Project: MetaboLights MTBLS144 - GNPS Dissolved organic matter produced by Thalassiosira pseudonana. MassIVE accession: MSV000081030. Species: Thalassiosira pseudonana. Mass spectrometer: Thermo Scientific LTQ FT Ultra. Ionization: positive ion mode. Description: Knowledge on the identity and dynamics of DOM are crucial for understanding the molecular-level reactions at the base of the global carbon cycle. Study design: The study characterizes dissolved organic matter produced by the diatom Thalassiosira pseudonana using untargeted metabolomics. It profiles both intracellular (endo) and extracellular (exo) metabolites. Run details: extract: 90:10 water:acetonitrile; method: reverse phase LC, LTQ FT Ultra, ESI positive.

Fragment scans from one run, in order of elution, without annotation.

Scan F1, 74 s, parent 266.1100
Mass;int
122.0696;100.0
123.0277;9.6
127.0561;7.4
139.0273;21.0
144.0267;59.5
144.9858;5.5

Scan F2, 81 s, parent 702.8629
Mass;int
226.9272;5.6
362.6935;11.5
430.7966;87.7
498.6748;24.3
566.5687;100.0
634.4828;35.8

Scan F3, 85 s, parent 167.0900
Mass;int
122.0586;27.8
125.9138;52.3
139.0911;100.0
140.0152;6.3

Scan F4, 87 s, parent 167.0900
Mass;int
122.0433;35.8
125.9496;93.8
139.0504;100.0
140.0526;6.7

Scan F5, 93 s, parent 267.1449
Mass;int
122.0811;50.9
123.0629;9.1
139.0759;12.0
144.0635;9.8
209.0896;24.3
221.0716;9.6
222.0802;8.2
237.0858;100.0
238.1101;10.3
239.0769;76.8

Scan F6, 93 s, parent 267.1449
Mass;int
122.0929;50.1
124.1081;8.4
139.0836;11.1
209.1460;24.4
221.0680;9.5
222.1371;9.3
237.1445;100.0
238.1120;13.3
239.1405;75.0
240.0995;9.1

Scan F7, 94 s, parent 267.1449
Mass;int
122.0950;43.8
124.0463;7.8
139.1055;9.9
209.0645;22.4
221.1340;9.2
222.0558;8.3
237.0389;100.0
238.0786;12.2
239.0512;74.7
240.1083;6.9

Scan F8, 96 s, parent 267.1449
Mass;int
122.0916;42.6
124.0897;6.8
139.1409;10.2
209.1330;23.3
221.1129;8.6
222.1244;8.9
237.0989;100.0
238.0901;10.7
239.1146;72.2
240.0548;8.4

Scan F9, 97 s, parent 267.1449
Mass;int
122.0126;44.3
124.0775;7.4
139.0630;10.2
209.1099;22.9
221.0932;10.1
222.1407;8.9
237.1216;100.0
238.1488;11.5
239.1334;76.6
240.0731;9.6

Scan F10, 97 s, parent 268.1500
Mass;int
122.1070;46.4
124.0981;8.1
139.1170;11.0
209.0856;25.0
221.0774;8.4
222.1005;8.9
237.0791;100.0
238.1014;15.6
239.0615;77.5
240.1003;11.4

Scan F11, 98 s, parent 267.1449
Mass;int
122.0963;46.6
124.1089;6.4
139.1083;10.1
209.1797;22.7
221.0870;8.7
222.1709;10.3
237.0976;100.0
238.0790;11.6
239.1157;77.3
240.0412;9.1

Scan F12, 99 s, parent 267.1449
Mass;int
122.0850;42.4
124.1016;6.6
139.1222;11.4
209.1125;20.9
221.0679;9.0
222.0895;6.6
237.1446;100.0
238.1389;10.4
239.1327;75.2
240.0919;8.2

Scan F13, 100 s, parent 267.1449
Mass;int
122.0360;43.0
124.0449;6.8
139.0550;10.9
209.0875;17.7
221.1003;9.1
222.0987;7.4
237.1389;100.0
238.1211;11.8
239.1292;70.9
240.0868;7.8

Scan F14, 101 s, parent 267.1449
Mass;int
122.0649;40.6
124.0656;9.1
139.0909;11.2
209.1170;21.1
221.0910;8.5
222.0731;8.1
237.0741;100.0
238.1166;11.7
239.0855;77.8
240.0680;8.1

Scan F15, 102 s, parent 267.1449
Mass;int
122.0837;43.9
124.0843;9.2
139.0617;10.7
204.1185;6.1
209.1106;22.9
221.1223;9.7
222.0563;7.0
237.0590;100.0
238.1279;12.6
239.0384;72.8

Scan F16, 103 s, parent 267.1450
Mass;int
122.0766;45.2
124.0745;8.4
139.0751;11.3
209.1379;19.0
221.0156;8.7
222.1024;8.5
237.1313;100.0
238.0657;11.4
239.1213;74.9
240.0677;8.3

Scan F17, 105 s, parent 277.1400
Mass;int
127.0614;32.1
139.0847;100.0
140.0274;4.7
151.0164;28.5

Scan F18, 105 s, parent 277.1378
Mass;int
127.0088;30.6
139.0832;100.0
140.0371;6.0
151.0329;29.6

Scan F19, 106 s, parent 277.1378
Mass;int
127.1032;33.1
139.0350;100.0
140.0288;5.5
151.0561;31.9

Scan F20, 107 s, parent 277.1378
Mass;int
127.0499;31.2
139.0791;100.0
139.9754;5.7
151.0293;29.9

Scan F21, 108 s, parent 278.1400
Mass;int
127.1048;32.5
139.0867;100.0
140.0736;6.3
151.0390;30.4

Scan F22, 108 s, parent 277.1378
Mass;int
127.0860;32.5
139.0210;100.0
140.0516;4.9
151.0457;30.5
277.1404;3.3

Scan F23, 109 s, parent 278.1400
Mass;int
127.0870;32.2
139.0461;100.0
140.0484;5.9
151.0643;32.5

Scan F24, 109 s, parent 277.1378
Mass;int
127.0745;31.8
139.0462;100.0
140.0042;4.8
151.0347;31.5

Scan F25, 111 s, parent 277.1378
Mass;int
127.0544;28.4
139.0275;100.0
140.0424;4.9
151.0836;29.4

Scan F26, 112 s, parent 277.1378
Mass;int
127.0961;30.2
139.0217;100.0
140.0060;4.2
151.0616;28.2

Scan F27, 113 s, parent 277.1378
Mass;int
127.0563;30.2
139.0348;100.0
140.0734;4.8
151.0230;28.9

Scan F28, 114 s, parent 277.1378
Mass;int
127.0183;32.3
139.0469;100.0
140.0610;4.7
151.0515;29.0

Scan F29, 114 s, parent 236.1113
Mass;int
152.0740;100.0
153.0896;7.4
177.0183;3.1
179.1266;6.5
188.9972;3.4
194.0282;51.7
194.9957;12.5
207.2051;3.1
209.0804;3.1

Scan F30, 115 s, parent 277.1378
Mass;int
127.0253;30.3
139.0766;100.0
139.9926;5.8
151.0412;26.9

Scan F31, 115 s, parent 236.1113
Mass;int
152.0778;100.0
153.0729;7.9
177.0921;7.0
179.0834;5.7
189.0206;4.5
194.0119;56.2
194.8963;28.1
198.8714;3.5
206.9775;6.6
209.0073;5.2

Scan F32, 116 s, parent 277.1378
Mass;int
127.0562;30.9
139.0709;100.0
140.0047;4.6
151.0718;30.6

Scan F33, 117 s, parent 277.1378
Mass;int
127.0394;31.0
139.0820;100.0
140.0061;5.0
151.0086;29.7

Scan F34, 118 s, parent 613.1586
Mass;int
288.0625;3.9
355.0346;100.0
409.0139;7.7
466.0091;14.2
484.0166;65.3
567.0565;3.1

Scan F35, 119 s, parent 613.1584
Mass;int
354.9764;100.0
409.1754;6.3
466.0160;15.9
484.0559;63.9
538.1024;3.7
566.9540;5.7

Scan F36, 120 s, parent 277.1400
Mass;int
127.0756;29.8
139.0374;100.0
140.0306;5.3
151.0414;28.9

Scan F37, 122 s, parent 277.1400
Mass;int
127.0976;29.1
139.0415;100.0
140.0209;3.9
151.0672;30.6
234.9910;3.3

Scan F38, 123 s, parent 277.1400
Mass;int
127.0387;30.0
139.0890;100.0
140.0058;5.7
151.0268;28.2
234.9460;3.3

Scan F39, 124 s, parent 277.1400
Mass;int
127.0417;30.4
139.0528;100.0
139.9682;5.7
151.0231;32.3
234.9724;3.5

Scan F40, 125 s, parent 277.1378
Mass;int
127.0709;30.2
139.0497;100.0
140.0608;4.8
151.0580;29.0
235.0612;4.2

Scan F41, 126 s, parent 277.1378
Mass;int
127.0259;30.0
139.0668;100.0
140.0308;6.4
151.0258;26.9
235.1373;5.7

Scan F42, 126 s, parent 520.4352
Mass;int
280.9946;34.4
281.9377;62.9
372.1724;30.1
373.9501;32.2
375.0645;48.3
459.0251;100.0
474.7300;39.6
478.7980;95.7
481.9818;55.7
485.0318;51.0

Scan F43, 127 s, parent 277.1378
Mass;int
127.0794;30.5
139.0497;100.0
140.0799;4.4
151.0710;31.1
230.8836;4.0
235.1178;5.0

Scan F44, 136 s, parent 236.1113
Mass;int
152.0553;100.0
153.0994;6.4
176.9209;5.9
179.1019;4.7
193.9945;51.4
194.9801;11.1
202.0615;4.2

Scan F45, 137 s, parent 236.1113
Mass;int
152.0412;100.0
153.0753;7.9
177.0435;6.1
194.1158;47.0
194.9495;5.6

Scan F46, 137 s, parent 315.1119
Mass;int
122.0307;4.7
139.0515;22.1
167.0615;25.5
221.0471;3.7
251.0863;93.8
252.0298;6.1
269.0616;100.0
270.0953;4.0

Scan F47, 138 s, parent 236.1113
Mass;int
152.0611;100.0
152.9936;8.6
177.0350;7.1
194.0812;55.6
194.9754;9.3

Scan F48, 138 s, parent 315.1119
Mass;int
122.0550;5.5
139.0694;21.2
167.0413;25.5
221.0681;3.3
251.0495;98.3
252.0406;6.5
269.0638;100.0
270.0530;4.9

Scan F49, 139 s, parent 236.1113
Mass;int
152.0437;100.0
153.0276;5.2
176.9887;6.9
194.0643;43.7
194.9948;8.8

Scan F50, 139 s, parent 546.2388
Mass;int
171.0178;10.8
188.9818;100.0
286.9895;22.5
304.8174;21.2
334.7897;32.5
340.9135;36.4
364.9445;30.0
382.6622;81.8
504.6114;12.2
510.9604;10.2

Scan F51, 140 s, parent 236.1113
Mass;int
152.0047;100.0
153.0897;7.3
176.9431;4.7
179.0653;3.4
194.0550;50.5
194.9399;6.2

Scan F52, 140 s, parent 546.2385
Mass;int
171.0708;11.4
188.9714;100.0
287.0191;20.5
304.7021;22.0
334.7838;42.9
340.9453;31.4
365.0213;31.8
382.3597;30.8
382.9939;50.1
504.5966;25.7

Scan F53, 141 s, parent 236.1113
Mass;int
152.0246;100.0
153.0852;7.3
177.1106;5.0
179.0663;4.3
194.0702;54.3
194.9270;9.9

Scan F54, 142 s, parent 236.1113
Mass;int
152.0045;100.0
153.0365;4.3
177.0804;9.0
179.1692;5.5
194.0098;51.8
194.9135;14.0

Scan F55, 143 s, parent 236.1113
Mass;int
152.0280;100.0
153.1506;8.1
177.0525;7.4
179.1690;8.1
194.0444;82.3
194.9575;17.3
195.8900;3.9
202.0727;3.2

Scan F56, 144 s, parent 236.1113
Mass;int
152.0499;100.0
153.1099;7.4
177.0542;7.7
179.0618;8.5
189.0424;3.0
194.0631;50.9
194.8775;17.5
195.9614;3.2
207.1224;3.1
209.0213;4.1

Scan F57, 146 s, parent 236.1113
Mass;int
152.0025;100.0
153.0719;8.8
177.1263;9.1
179.1160;10.6
189.0073;9.6
190.0409;4.9
194.0165;76.5
194.9032;25.5
195.8544;8.4
207.1115;5.4

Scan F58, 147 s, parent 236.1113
Mass;int
146.1437;5.8
152.0324;100.0
153.0248;6.2
177.0662;9.5
179.1603;12.8
188.9207;10.1
192.8622;8.1
193.9468;99.3
194.8891;37.1
195.8882;8.9

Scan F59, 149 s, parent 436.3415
Mass;int
149.0820;11.3
278.9337;5.2
390.4724;22.6
391.0257;100.0
394.7056;3.4

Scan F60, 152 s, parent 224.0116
Mass;int
139.1403;6.3
144.9514;3.5
149.1507;5.9
162.9213;5.2
177.1364;6.2
177.9042;45.3
181.9123;18.3
182.8827;100.0
183.7904;6.5
195.1731;7.7

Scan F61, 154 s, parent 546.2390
Mass;int
171.1279;16.9
189.0997;100.0
287.0169;18.0
317.0603;41.1
334.3663;46.1
334.9954;51.5
365.0274;41.8
504.7741;21.0
505.5009;13.9
511.0164;71.4

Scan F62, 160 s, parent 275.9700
Mass;int
127.0837;7.8
139.1045;16.3
143.0544;7.4
151.0890;3.7
192.9644;3.5
233.0729;5.5
233.9531;18.8
234.7941;100.0
240.0096;3.2
245.8670;5.4

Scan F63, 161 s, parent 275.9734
Mass;int
139.0883;15.2
142.8958;7.6
144.1486;3.3
230.8990;3.4
232.9129;4.9
233.7841;17.2
234.7825;100.0
240.1078;4.4

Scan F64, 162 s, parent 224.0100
Mass;int
139.1408;3.6
149.0634;5.0
177.1245;3.6
177.8550;28.6
181.9326;10.5
182.9106;100.0

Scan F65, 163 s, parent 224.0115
Mass;int
149.0135;6.2
164.9898;3.1
177.0795;5.8
177.9886;22.1
180.0909;3.9
181.9897;15.5
182.9044;100.0
183.9048;7.6
195.0892;3.2

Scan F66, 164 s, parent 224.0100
Mass;int
126.1150;3.1
148.9352;4.3
177.0772;5.7
177.9338;25.5
178.9005;3.4
181.9412;20.1
182.9301;100.0
200.8664;4.6

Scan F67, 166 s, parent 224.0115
Mass;int
139.0396;5.6
177.0876;8.7
177.8598;21.3
178.8967;4.6
181.9296;16.9
182.8846;100.0
183.8741;7.8
188.9472;4.7
195.2114;4.9
196.0528;3.7

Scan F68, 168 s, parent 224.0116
Mass;int
163.1372;3.2
176.9510;5.4
177.9158;19.9
180.9060;3.3
181.9247;11.3
182.9297;100.0
195.1723;4.1

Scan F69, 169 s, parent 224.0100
Mass;int
149.1211;4.2
176.9755;4.5
177.9993;12.3
181.9708;16.6
182.8973;100.0
184.1315;3.8
195.1805;4.6

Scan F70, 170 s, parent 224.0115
Mass;int
139.1103;5.0
148.9771;3.7
165.0383;4.3
167.0275;3.8
177.0544;8.4
177.9718;13.7
182.0020;14.7
182.8929;100.0
183.8207;5.2
195.1711;8.0

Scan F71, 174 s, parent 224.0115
Mass;int
120.0605;17.5
149.0375;4.6
165.1006;6.0
177.9058;15.1
180.1312;4.8
181.9230;15.5
182.8793;100.0
183.9046;7.5
188.0049;3.6
194.9558;5.5

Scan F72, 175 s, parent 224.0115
Mass;int
120.0795;34.5
149.0382;4.6
176.9885;4.7
177.9510;13.0
178.8938;3.6
181.9232;15.5
182.9192;100.0
195.1392;5.8
195.9613;3.5

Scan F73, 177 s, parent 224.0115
Mass;int
120.0469;41.3
165.0860;5.0
176.9993;6.3
178.0045;7.6
181.0420;4.1
182.0039;13.4
182.9204;100.0
184.0982;3.6
191.0510;3.7
195.1655;6.2

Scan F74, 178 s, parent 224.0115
Mass;int
120.0426;52.4
121.1210;6.0
139.1130;5.9
149.1102;5.2
165.1611;4.4
177.2116;7.7
177.9140;10.8
181.9657;16.8
182.8960;100.0
184.1857;4.9

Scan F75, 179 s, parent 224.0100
Mass;int
120.0749;44.2
121.0455;6.2
177.1337;3.9
177.9671;14.8
180.9797;3.4
181.8668;11.0
182.8788;100.0
187.0065;5.3
195.0203;4.2

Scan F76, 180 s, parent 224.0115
Mass;int
120.1099;47.7
139.1061;3.7
149.0188;3.3
177.0764;4.9
177.9501;11.5
181.7968;11.9
182.9545;100.0
187.0848;4.2
195.2039;3.6

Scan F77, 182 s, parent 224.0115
Mass;int
120.1020;39.8
121.0688;5.5
149.1644;4.7
165.0938;3.9
176.9909;5.2
178.0029;12.5
181.8850;15.7
182.9235;100.0
183.9307;4.8
195.0997;5.0

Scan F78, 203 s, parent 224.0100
Mass;int
177.1237;5.4
178.0177;10.9
179.9196;3.8
181.0064;4.8
181.9403;15.6
182.8898;100.0
183.7999;7.9
193.8035;4.6
200.9225;3.8

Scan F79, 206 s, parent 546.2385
Mass;int
171.1210;30.9
188.9433;100.0
317.0549;9.0
365.0053;89.1
381.9970;33.6
474.8327;12.5
492.0627;13.4
498.8078;12.3
504.9040;21.6
511.1145;53.4

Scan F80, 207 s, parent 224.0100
Mass;int
177.1577;4.2
177.9872;10.5
181.0804;11.4
181.9969;26.4
182.9141;100.0
184.0191;6.5
195.0566;5.1
200.9711;3.2

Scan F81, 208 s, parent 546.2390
Mass;int
188.9536;100.0
304.7917;23.7
316.9305;11.6
334.9398;20.7
365.1116;92.3
382.2425;30.7
382.9497;15.2
492.4440;19.2
499.6862;21.0
511.1324;55.9

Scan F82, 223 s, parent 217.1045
Mass;int
155.1162;9.7
170.9943;14.9
172.0724;12.6
173.0222;22.7
173.9757;34.6
174.8872;100.0
175.9165;65.6
176.8902;21.5
180.0544;13.2
186.8452;10.4

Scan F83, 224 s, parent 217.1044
Mass;int
169.0732;11.5
170.0264;16.0
171.0631;17.0
172.0755;11.9
173.0822;8.7
173.8650;18.7
174.8496;100.0
175.9397;48.0
176.9486;30.6
187.2043;9.3

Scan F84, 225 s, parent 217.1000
Mass;int
155.1008;12.4
169.8439;6.9
172.1429;14.6
173.0438;15.7
174.0087;19.2
174.9059;100.0
175.9476;52.0
176.9608;18.3
181.0409;15.5
195.2507;6.6

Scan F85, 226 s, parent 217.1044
Mass;int
155.0718;12.4
157.1402;11.4
170.0268;19.1
170.9828;24.0
173.0233;12.2
173.8712;28.5
175.0551;100.0
175.8588;64.3
177.1005;42.2
189.0916;15.4

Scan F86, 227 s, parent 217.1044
Mass;int
157.0860;6.9
170.1074;7.8
171.0094;14.9
172.1794;10.3
173.0298;9.6
174.1533;9.3
174.9217;100.0
175.9287;61.1
177.0145;17.5
181.1846;13.5

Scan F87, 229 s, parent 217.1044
Mass;int
111.0426;12.4
154.9429;18.1
171.0306;46.1
172.1635;15.9
173.0844;11.6
173.8606;19.5
174.8451;100.0
175.9066;50.2
176.9800;39.9
181.1118;10.5

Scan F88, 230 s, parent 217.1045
Mass;int
155.1765;7.9
157.0807;10.0
170.1071;13.9
171.0128;23.6
173.0972;24.4
173.8636;25.6
174.9686;100.0
175.9738;58.8
176.8855;22.5
189.0977;10.5

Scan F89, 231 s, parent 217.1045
Mass;int
167.1173;12.9
169.8745;11.1
171.0647;26.0
172.1245;17.7
173.9651;28.7
174.9323;100.0
175.9475;70.9
177.0350;24.2
180.0551;13.5
181.0523;10.4

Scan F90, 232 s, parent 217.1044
Mass;int
170.1432;23.8
171.0665;50.9
172.1857;14.7
173.0658;13.6
174.0405;19.0
174.9183;100.0
175.9512;76.4
176.9090;41.3
181.1503;28.7
189.0684;16.0

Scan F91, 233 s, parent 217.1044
Mass;int
154.8807;12.9
158.1016;11.5
170.0649;18.5
171.0312;27.3
173.9043;15.7
174.9958;100.0
175.9426;44.7
177.0374;36.2
181.1175;12.2
187.0277;10.2

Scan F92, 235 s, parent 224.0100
Mass;int
139.0746;4.1
166.1632;23.1
177.0478;30.6
177.9482;6.3
181.9286;9.5
182.8776;100.0
183.9100;3.9
195.1608;5.9

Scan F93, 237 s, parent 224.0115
Mass;int
139.1024;3.5
166.1225;20.8
167.1527;5.1
177.1411;37.5
177.9549;11.1
181.9911;13.7
182.9316;100.0
183.9326;4.5
195.0710;4.7

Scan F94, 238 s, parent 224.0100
Mass;int
166.0617;19.8
167.1605;3.2
177.1372;32.2
177.9876;9.4
180.0529;4.4
181.9966;8.4
182.8483;100.0
195.1140;7.1

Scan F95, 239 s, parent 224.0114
Mass;int
139.1420;4.6
149.0509;5.0
166.1074;24.2
177.0837;40.8
178.0722;8.3
179.1233;3.3
181.9742;15.8
182.9288;100.0
183.9659;4.5
195.2289;3.7

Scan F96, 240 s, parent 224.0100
Mass;int
149.1502;5.8
164.1642;3.3
166.1373;16.7
167.0043;5.4
177.0877;42.3
177.9926;11.2
181.9973;11.2
182.8819;100.0
183.8336;3.5
194.9415;7.3

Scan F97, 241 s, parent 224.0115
Mass;int
166.0510;16.1
176.9901;31.0
178.0487;9.6
179.8469;5.3
181.0654;4.4
181.9801;11.3
182.9411;100.0
195.0692;3.6

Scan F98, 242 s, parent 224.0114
Mass;int
149.1305;4.0
166.0930;10.4
177.0971;19.5
178.0413;4.3
181.9320;11.2
182.9329;100.0
183.9297;3.7
195.1340;6.7

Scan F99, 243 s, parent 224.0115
Mass;int
166.1104;10.2
177.0523;24.6
178.1417;9.8
180.9241;3.4
182.0142;12.1
182.8899;100.0
183.9109;6.5
195.1176;3.3

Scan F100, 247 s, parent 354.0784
Mass;int
130.0990;10.9
176.9916;19.7
207.9236;21.8
225.0044;100.0
260.9126;3.2
279.0182;17.4
